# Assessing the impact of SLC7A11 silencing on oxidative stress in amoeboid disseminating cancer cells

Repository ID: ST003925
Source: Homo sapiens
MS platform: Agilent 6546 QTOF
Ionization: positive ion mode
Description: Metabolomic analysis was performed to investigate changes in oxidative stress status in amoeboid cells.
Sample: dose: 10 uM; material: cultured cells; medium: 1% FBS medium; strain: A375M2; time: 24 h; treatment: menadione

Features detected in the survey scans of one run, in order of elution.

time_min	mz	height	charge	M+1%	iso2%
7.75	113.070	7.0e3	-	-	-
7.75	252.863	6.8e3	-	-	-
7.77	102.925	2.5e4	-	-	-
7.77	418.239	1.9e4	1	25	-
7.77	298.868	1.2e4	-	-	-
7.77	202.106	1.1e4	1	16	-
7.77	126.935	8.2e3	-	-	-
7.77	252.132	7.4e3	-	-	-
7.79	271.211	1.2e4	1	23	-
7.79	153.101	9.8e3	-	-	-
7.79	196.915	9.6e3	-	-	-
7.79	243.122	7.3e3	-	-	-
7.79	200.138	7.1e3	-	-	-
7.80	198.072	2.8e4	1	10	-
7.80	196.124	2.0e4	-	-	-
7.80	109.942	6.9e3	-	-	-
7.80	102.942	5.5e3	-	-	-
7.82	142.085	3.0e4	-	-	-
7.82	167.080	2.8e4	1	10	-
7.82	169.132	1.9e4	1	13	-
7.82	477.007	1.1e4	1	21	-
7.82	279.064	8.9e3	-	-	-
7.82	325.068	7.8e3	-	-	-
7.82	521.331	7.6e3	-	-	-
7.82	168.064	6.4e3	-	-	-
7.82	492.973	6.0e3	-	-	-
7.84	285.080	3.6e4	1	14	-
7.84	455.025	2.5e4	1	20	-
7.84	186.075	1.3e4	-	-	-
7.84	266.111	1.1e4	-	-	-
7.84	503.207	9.4e3	1	39	-
7.84	630.989	7.4e3	-	-	-
7.84	242.130	7.1e3	-	-	-
7.84	144.065	5.7e3	-	-	-
7.84	429.231	5.6e3	-	-	-
7.84	282.891	5.5e3	-	-	-
7.85	102.090	8.3e3	-	-	-
7.85	345.236	6.2e3	-	-	-
7.85	109.004	6.0e3	-	-	-
7.85	116.070	5.9e3	-	-	-
7.85	444.140	5.7e3	-	-	-
7.87	165.030	7.9e3	-	-	-
7.87	336.150	7.2e3	-	-	-
7.87	304.094	7.0e3	-	-	-
7.89	242.915	1.1e4	-	-	-
7.89	131.056	8.3e3	-	-	-
7.89	190.015	8.3e3	-	-	-
7.90	204.032	1.9e4	-	-	-
7.90	112.111	1.7e4	-	-	-
7.90	289.685	1.0e4	-	-	-
7.90	434.842	9.6e3	-	-	-
7.90	104.048	8.1e3	-	-	-
7.90	423.957	7.2e3	-	-	-
7.90	321.226	7.1e3	-	-	-
7.90	610.387	6.4e3	1	42	-
7.90	469.005	6.1e3	-	-	-
7.92	465.162	3.3e4	1	25	10
7.92	210.048	2.0e4	1	17	-
7.92	401.975	1.8e4	1	24	-
7.92	369.109	1.5e4	1	22	-
7.92	487.143	1.4e4	1	29	-
7.92	417.942	1.1e4	-	-	-
7.92	101.038	1.1e4	-	-	-
7.92	117.056	1.0e4	-	-	-
7.92	364.017	9.7e3	-	-	-
7.92	577.938	7.2e3	-	-	-
7.92	148.074	7.2e3	-	-	-
7.92	234.059	6.8e3	-	-	-
7.92	331.162	6.6e3	-	-	-
7.92	250.036	6.1e3	-	-	-
7.92	385.998	5.9e3	-	-	-
7.92	275.688	5.5e3	-	-	-
7.92	567.052	5.5e3	-	-	-
7.92	353.132	5.5e3	-	-	-
7.94	200.090	1.8e4	1	18	-
7.94	555.956	6.2e3	-	-	-
7.94	262.114	5.6e3	-	-	-
7.94	471.203	5.5e3	-	-	-
7.95	423.141	1.2e4	-	-	-
7.95	453.279	9.6e3	-	-	-
7.95	449.220	6.7e3	1	28	37
7.95	261.089	6.5e3	-	-	-
7.95	521.304	6.0e3	-	-	-
7.97	357.973	7.2e3	-	-	-
7.97	675.930	5.6e3	-	-	-
7.99	258.072	2.9e4	-	-	-
7.99	456.006	2.6e4	1	15	-
7.99	224.087	1.6e4	-	-	-
7.99	471.972	1.5e4	1	16	-
7.99	174.147	1.4e4	-	-	-
7.99	204.037	1.3e4	-	-	-
7.99	100.075	1.0e4	-	-	-
7.99	631.968	9.6e3	-	-	-
7.99	653.951	7.6e3	-	-	-
7.99	256.152	6.8e3	-	-	-
7.99	299.059	5.9e3	-	-	-
7.99	343.985	5.5e3	-	-	-
8.00	440.040	1.3e4	-	-	-
8.00	675.114	1.2e4	-	-	-
8.00	477.988	9.6e3	-	-	-
8.00	160.095	8.4e3	-	-	-
8.00	200.058	8.4e3	-	-	-
8.00	246.131	7.9e3	-	-	-
8.00	418.061	6.9e3	-	-	-
8.00	420.038	6.2e3	-	-	-
8.00	326.050	6.0e3	-	-	-
8.00	277.123	5.8e3	-	-	-
8.00	362.214	5.7e3	-	-	-
8.00	697.099	5.6e3	-	-	-
8.02	483.188	3.5e4	1	26	-
8.02	768.531	3.4e4	1	48	-
8.02	128.001	2.9e4	-	-	-
8.02	653.135	2.2e4	1	24	-
8.02	609.988	2.0e4	-	-	-
8.02	328.268	1.4e4	1	22	-
8.02	418.048	1.4e4	1	28	31
8.02	499.154	9.5e3	-	-	-
8.02	116.033	9.2e3	-	-	-
8.02	647.935	8.7e3	-	-	-
8.02	691.081	8.0e3	-	-	-
8.02	505.170	7.8e3	-	-	-
8.02	150.021	7.7e3	-	-	-
8.02	360.136	7.2e3	-	-	-
8.02	341.910	6.5e3	-	-	-
8.02	110.974	6.5e3	-	-	-
8.02	137.985	6.0e3	-	-	-
8.02	156.101	5.6e3	-	-	-
8.04	211.142	3.5e4	1	11	-
8.04	124.075	3.2e4	-	-	-
8.04	384.769	1.9e4	2	48	-
8.04	129.137	1.4e4	-	-	-
8.04	495.326	1.1e4	-	-	-
8.04	465.125	9.6e3	-	-	-
8.04	353.215	9.3e3	-	-	-
8.04	529.380	8.4e3	-	-	-
8.04	231.081	8.3e3	-	-	-
8.04	320.119	7.4e3	-	-	-
8.04	696.280	6.8e3	-	-	-
8.04	360.138	6.6e3	-	-	-
8.04	867.045	6.0e3	-	-	-
8.04	112.037	6.0e3	-	-	-
8.04	153.051	5.9e3	-	-	-
8.04	196.118	5.5e3	-	-	-
8.05	690.192	2.1e4	-	-	-
8.05	477.099	1.4e4	-	-	-
8.05	385.241	1.2e4	-	-	-
8.05	669.025	1.0e4	-	-	-
8.05	653.058	9.1e3	-	-	-
8.05	244.114	9.0e3	-	-	-
8.05	136.074	7.5e3	-	-	-
8.07	1063.206	1.8e4	1	53	22
8.07	631.071	1.3e4	-	-	-
8.07	823.008	9.5e3	-	-	-
8.07	213.534	9.0e3	-	-	-
8.07	276.130	8.1e3	-	-	-
8.07	1101.151	5.9e3	-	-	-
8.09	383.189	2.8e4	-	-	-
8.09	269.055	2.7e4	1	15	-
8.09	510.171	1.2e4	-	-	-
8.10	267.090	1.5e4	-	-	-
8.10	259.036	8.6e3	-	-	-
8.10	437.158	8.0e3	-	-	-
8.10	521.331	5.5e3	-	-	-
8.12	102.090	2.6e4	-	-	-
8.12	199.069	1.7e4	-	-	-
8.12	239.083	1.6e4	-	-	-
8.12	433.408	1.4e4	-	-	-
8.12	434.110	1.4e4	-	-	-
8.12	418.108	9.4e3	-	-	-
8.12	112.020	8.3e3	-	-	-
8.12	269.073	7.8e3	-	-	-
8.12	433.507	7.8e3	-	-	-
8.12	433.773	5.9e3	-	-	-
8.14	360.199	1.4e4	-	-	-
8.14	142.031	1.3e4	-	-	-
8.14	372.111	9.0e3	-	-	-
8.14	354.163	7.0e3	-	-	-
8.14	115.000	6.9e3	-	-	-
8.14	433.583	6.2e3	-	-	-
8.14	1316.861	6.2e3	-	-	-
8.15	1041.225	3.3e4	-	-	-
8.15	1319.369	1.4e4	1	74	-
8.15	153.064	1.2e4	-	-	-
8.15	537.181	1.0e4	-	-	-
8.15	266.184	9.2e3	-	-	-
8.15	433.535	7.8e3	3	63	-
8.15	1386.384	7.5e3	-	-	-
8.15	1300.414	6.5e3	-	-	-
8.15	268.199	5.8e3	-	-	-
8.15	433.616	5.5e3	3	90	-
8.17	252.168	3.1e4	1	12	-
8.17	169.096	2.0e4	-	-	-
8.17	277.116	1.9e4	1	21	-
8.17	259.105	1.6e4	1	28	-
8.17	181.059	1.0e4	-	-	-
8.17	1386.372	8.7e3	1	55	-
8.17	410.096	8.2e3	-	-	-
8.17	1308.379	6.1e3	-	-	-
8.19	127.061	2.6e4	-	-	-
8.19	313.083	2.4e4	1	17	-
